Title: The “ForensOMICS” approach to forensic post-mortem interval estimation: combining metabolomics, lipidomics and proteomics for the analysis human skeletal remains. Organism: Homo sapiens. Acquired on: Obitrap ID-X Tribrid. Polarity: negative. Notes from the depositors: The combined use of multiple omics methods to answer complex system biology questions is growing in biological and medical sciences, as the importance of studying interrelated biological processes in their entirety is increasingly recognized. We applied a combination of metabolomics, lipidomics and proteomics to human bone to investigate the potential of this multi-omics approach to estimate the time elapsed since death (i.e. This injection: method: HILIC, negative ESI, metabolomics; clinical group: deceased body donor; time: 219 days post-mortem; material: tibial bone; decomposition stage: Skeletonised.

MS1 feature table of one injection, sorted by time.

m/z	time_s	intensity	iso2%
353.198	110	1.1e5	-
672.856	110	9.6e4	-
719.090	110	8.0e4	-
373.164	110	5.8e4	-
516.132	110	5.6e4	-
758.530	110	5.0e4	-
787.077	110	4.9e4	-
479.132	110	4.7e4	-
735.064	110	4.7e4	-
381.224	110	4.0e4	-
808.831	110	3.6e4	-
396.144	110	3.2e4	-
489.358	110	3.1e4	-
526.864	110	2.9e4	-
475.306	110	2.7e4	-
564.258	111	1.4e5	-
395.128	111	8.2e4	-
599.090	111	7.9e4	-
552.856	111	7.3e4	-
732.430	111	7.1e4	-
1082.621	111	7.0e4	-
390.890	111	6.3e4	-
473.289	111	5.8e4	-
423.007	111	5.5e4	-
701.386	111	5.3e4	-
630.323	111	4.6e4	-
416.881	111	4.5e4	-
561.153	111	4.1e4	-
763.456	111	3.8e4	-
510.880	111	3.7e4	-
652.106	111	3.4e4	-
428.148	111	3.1e4	-
457.242	111	2.9e4	-
432.180	111	2.9e4	-
666.308	112	1.4e5	-
643.441	112	9.4e4	-
440.996	112	7.1e4	-
487.001	112	5.8e4	-
368.148	112	5.4e4	-
620.843	112	5.1e4	-
363.214	112	4.4e4	-
359.186	112	3.1e4	-
377.256	112	3.0e4	-
800.464	112	3.0e4	-
808.458	112	6.4e4	-
484.868	112	5.8e4	-
653.410	112	5.3e4	-
762.453	113	5.1e4	-
375.097	113	4.5e4	-
889.492	113	4.0e4	-
667.311	113	6.6e4	-
477.131	113	5.8e4	-
822.473	113	4.1e4	-
527.267	113	2.7e4	-
624.319	114	7.8e4	-
560.076	114	7.6e4	-
613.105	114	5.9e4	-
545.245	114	5.7e4	-
749.079	114	4.7e4	-
446.099	114	3.7e4	-
713.469	114	3.4e4	-
654.413	114	2.9e4	-
597.131	115	1.5e5	-
726.284	115	1.2e5	37
771.543	115	9.4e4	26
665.119	115	9.2e4	-
651.373	115	6.6e4	-
433.010	115	6.3e4	-
1064.668	115	5.7e4	-
625.322	115	5.6e4	-
545.118	115	5.4e4	-
801.093	115	5.1e4	-
673.356	115	5.0e4	-
1009.655	115	5.0e4	-
681.092	115	4.9e4	-
512.079	115	4.7e4	-
514.086	115	4.5e4	-
547.242	115	4.0e4	-
791.263	115	3.9e4	-
776.469	115	3.9e4	-
817.067	115	3.8e4	-
1054.638	115	3.8e4	-
369.132	115	3.0e4	-
1079.689	115	2.9e4	-
511.078	115	7.2e4	-
802.483	115	6.7e4	-
733.106	115	6.6e4	-
409.144	115	6.2e4	-
729.495	115	5.4e4	-
716.434	115	5.2e4	-
441.249	115	5.1e4	-
431.219	115	3.6e4	-
961.638	115	3.4e4	-
1114.659	115	3.3e4	-
829.488	115	3.2e4	-
519.116	115	2.7e4	-
354.133	116	4.9e4	-
389.075	116	4.7e4	-
535.101	116	3.5e4	-
869.080	116	2.7e4	-
824.445	116	1.5e5	45
1024.637	116	5.9e4	-
510.233	116	4.8e4	-
410.160	116	4.1e4	-
652.376	116	3.9e4	-
383.141	116	3.7e4	-
648.369	116	3.0e4	-
517.214	116	2.8e4	-
501.049	116	2.8e4	-
451.020	116	2.8e4	-
784.472	117	1.1e5	-
1146.685	117	1.1e5	-
997.617	117	9.3e4	71
764.525	117	8.8e4	-
946.585	117	8.2e4	54
818.456	117	8.1e4	39
715.401	117	7.6e4	-
980.476	117	7.5e4	-
758.455	117	6.3e4	-
816.497	117	6.2e4	-
706.404	117	5.6e4	-
778.448	117	5.3e4	-
1121.623	117	5.1e4	-
469.256	117	5.0e4	-
750.509	117	4.4e4	-
683.420	117	4.3e4	-
757.422	117	3.9e4	-
826.526	117	3.9e4	-
768.522	117	3.7e4	-
770.455	117	3.6e4	-
579.066	117	3.6e4	-
431.182	117	3.5e4	-
740.300	117	3.3e4	-
1124.701	117	3.3e4	-
445.129	117	3.0e4	-
512.175	117	2.7e4	-
694.427	117	7.6e4	-
794.500	117	5.9e4	-
958.493	117	4.9e4	-
539.429	117	4.6e4	-
357.012	117	4.2e4	-
375.023	117	4.2e4	-
861.464	117	3.4e4	-
665.389	117	3.3e4	-
884.494	117	3.3e4	-
353.214	118	8.3e4	-
356.185	118	7.1e4	-
387.285	118	7.1e4	-
497.026	118	6.0e4	-
503.357	118	5.3e4	-
854.409	118	4.3e4	-
627.500	118	3.5e4	-
687.372	118	3.4e4	-
557.122	118	3.3e4	-
831.472	118	3.1e4	-
782.435	119	1.0e5	38
1090.715	119	7.4e4	-
924.508	119	6.0e4	-
861.506	119	5.9e4	-
598.301	119	5.8e4	-
981.478	119	5.6e4	-
485.280	119	5.3e4	-
705.372	119	5.2e4	-
906.441	119	4.9e4	-
785.558	119	4.6e4	-
456.342	119	4.1e4	-
759.456	119	3.9e4	-
785.474	119	3.9e4	-
884.409	119	3.8e4	-
872.447	119	3.5e4	-
637.487	119	3.5e4	-
731.438	119	3.4e4	-
587.318	119	3.3e4	-
751.573	119	3.3e4	-
603.088	119	3.1e4	-
373.201	119	3.1e4	-
423.159	119	3.0e4	-
1094.690	119	2.8e4	-
916.476	119	1.3e5	-
746.458	119	1.2e5	-
611.147	119	8.2e4	-
429.298	119	6.4e4	-
809.454	119	6.3e4	-
851.497	119	6.2e4	-
507.029	119	5.9e4	-
1104.732	119	5.7e4	-
883.490	119	5.6e4	-
887.500	119	4.6e4	-
730.497	119	4.3e4	-
655.405	119	3.9e4	-
355.284	119	3.7e4	-
624.435	119	3.5e4	-
730.403	119	3.3e4	-
439.283	119	3.3e4	-
637.446	119	3.3e4	-
660.398	119	3.2e4	-
559.135	119	3.0e4	-
730.329	119	2.9e4	-
671.472	120	1.6e5	-
771.438	120	1.2e5	-
543.160	120	1.1e5	-
926.557	120	1.1e5	-
367.229	120	1.0e5	-
787.490	120	9.9e4	-
827.522	120	8.7e4	-
439.352	120	8.5e4	-
1160.700	120	8.1e4	-
679.134	120	6.3e4	-
832.473	120	6.1e4	-
1048.648	120	5.9e4	-
681.442	120	4.9e4	-
602.087	120	4.8e4	-
822.434	120	4.8e4	-
638.334	120	4.5e4	-
600.374	120	3.8e4	-
524.249	120	3.7e4	-
508.029	120	3.7e4	-
1138.714	120	3.6e4	-
943.546	120	3.5e4	-
515.335	120	3.5e4	-
539.091	120	3.1e4	-
747.122	120	3.1e4	-
491.147	120	3.1e4	-
813.505	120	3.1e4	-
485.067	120	3.1e4	-
686.429	120	3.0e4	-
479.106	120	2.7e4	-
744.420	120	1.4e5	30
366.133	120	9.8e4	-
807.480	120	7.5e4	-
473.322	120	6.3e4	-
1108.705	120	6.2e4	-
920.450	120	5.3e4	-
1040.533	120	4.7e4	-
553.330	120	3.6e4	-
459.147	120	3.5e4	-
699.074	120	3.5e4	-
747.422	120	3.4e4	-
743.511	120	3.2e4	-
424.175	120	3.1e4	-
521.081	121	1.1e5	32
365.216	121	9.3e4	-
760.473	121	9.2e4	-
489.182	121	6.6e4	-
621.416	121	5.9e4	-
445.082	121	5.0e4	-
599.318	121	4.7e4	-
421.028	121	3.8e4	-
585.340	121	3.8e4	-
882.410	121	3.2e4	-
701.070	121	2.8e4	-
814.506	122	1.4e5	-
796.450	122	6.8e4	-
653.084	122	4.7e4	-
740.526	122	4.0e4	-
711.487	122	3.5e4	-
537.269	122	2.9e4	-
796.515	122	1.4e5	-
585.096	122	1.1e5	-
381.229	122	9.4e4	-
788.486	122	9.0e4	-
852.476	122	5.7e4	-
509.099	122	5.0e4	-
581.047	122	4.9e4	-
544.163	122	4.5e4	-
632.385	122	4.4e4	-
584.364	122	3.8e4	-
560.346	122	3.3e4	-
417.209	122	3.2e4	-
575.068	122	3.0e4	-
491.264	122	2.8e4	-
395.315	122	2.8e4	-
671.437	122	2.8e4	-
630.369	123	8.7e4	-
619.401	123	5.7e4	-
465.054	123	4.7e4	-
1040.737	123	4.1e4	-
598.393	123	3.9e4	-
746.622	123	3.1e4	-
808.481	123	2.8e4	-
365.144	123	1.6e5	-
475.268	123	1.1e5	-
657.420	123	7.9e4	-
381.245	123	7.6e4	-
365.229	123	5.6e4	-
596.998	123	5.0e4	-
483.271	123	5.0e4	-
940.503	123	4.3e4	-
620.404	123	3.8e4	-
732.434	123	3.3e4	-
469.281	123	3.1e4	-
625.448	124	9.6e4	-
631.531	124	8.9e4	-
1088.736	124	7.5e4	-
425.254	124	6.3e4	-
1102.751	124	5.9e4	-
928.444	124	4.1e4	-
705.409	124	3.8e4	-
484.308	124	3.6e4	-
620.340	124	3.5e4	-
658.332	124	3.5e4	-
1054.751	124	7.9e4	-
629.515	124	6.2e4	-
715.437	124	5.5e4	-
669.431	124	4.9e4	-
531.329	124	4.8e4	-
690.426	124	4.3e4	-
461.325	124	4.0e4	-
369.299	124	3.8e4	-
603.500	124	3.8e4	-
696.433	124	3.7e4	-
447.311	124	3.2e4	-
632.000	124	3.1e4	-
867.532	125	6.9e4	-
709.473	125	4.9e4	-
805.553	125	4.3e4	-
476.271	125	3.7e4	-
482.292	125	3.2e4	-
495.367	125	3.1e4	-
613.333	125	2.7e4	-
435.232	126	1.0e5	-
499.204	126	7.3e4	-
503.219	126	5.0e4	-
509.287	126	4.0e4	-
862.442	126	3.5e4	-
632.534	126	3.4e4	-
515.198	126	2.9e4	-
501.201	126	4.6e4	-
906.519	126	4.4e4	-
1082.778	126	2.8e4	-
424.247	127	1.1e5	-
363.219	127	6.8e4	-
830.456	127	5.8e4	-
828.451	127	5.7e4	-
642.004	127	5.1e4	-
703.570	127	4.0e4	-
459.309	127	3.8e4	-
609.472	127	3.1e4	-
477.320	127	2.9e4	-
860.512	127	2.8e4	-
922.529	127	2.8e4	-
553.124	127	2.7e4	-
833.547	127	1.2e5	-
1066.993	127	8.5e4	-
1068.767	127	7.6e4	-
723.489	127	5.8e4	-
888.545	127	5.5e4	-
745.617	127	5.3e4	-
589.445	127	4.4e4	-
571.206	127	4.1e4	-
499.435	127	4.0e4	-
894.459	127	4.0e4	-
1034.780	127	3.9e4	-
716.478	127	3.7e4	-
703.443	127	3.6e4	-
838.560	127	3.2e4	-
617.382	128	5.7e4	-
449.327	128	5.6e4	-
626.451	128	4.8e4	-
613.110	128	4.2e4	-
827.447	128	3.6e4	-
725.504	128	1.5e5	14
713.465	128	4.9e4	-
715.475	129	7.9e4	-
742.495	129	3.8e4	-
630.519	129	2.8e4	-
727.476	130	9.5e4	-
851.481	130	6.1e4	-
616.985	130	5.3e4	-
727.102	130	4.4e4	-
878.519	130	4.1e4	-
617.516	130	4.0e4	-
433.101	130	3.9e4	-
459.292	130	3.7e4	-
470.293	130	3.5e4	-
519.171	130	2.8e4	-
681.001	130	1.2e5	-
807.509	130	9.4e4	-
481.352	130	8.9e4	-
415.316	130	5.8e4	-
676.105	130	3.9e4	-
773.092	130	3.8e4	-
353.229	130	3.5e4	-
505.315	130	3.5e4	-
649.086	130	3.4e4	-
573.089	130	2.7e4	-
659.115	131	1.0e5	38
645.387	131	6.1e4	-
754.494	131	5.5e4	-
778.530	131	4.6e4	-
600.108	131	4.4e4	-
375.040	131	4.4e4	-
667.404	131	3.8e4	-
525.219	131	3.2e4	-
387.095	131	3.1e4	-
697.991	131	3.1e4	-
655.068	131	2.9e4	-
482.292	131	2.7e4	-
728.479	131	5.1e4	-
421.046	131	4.8e4	-
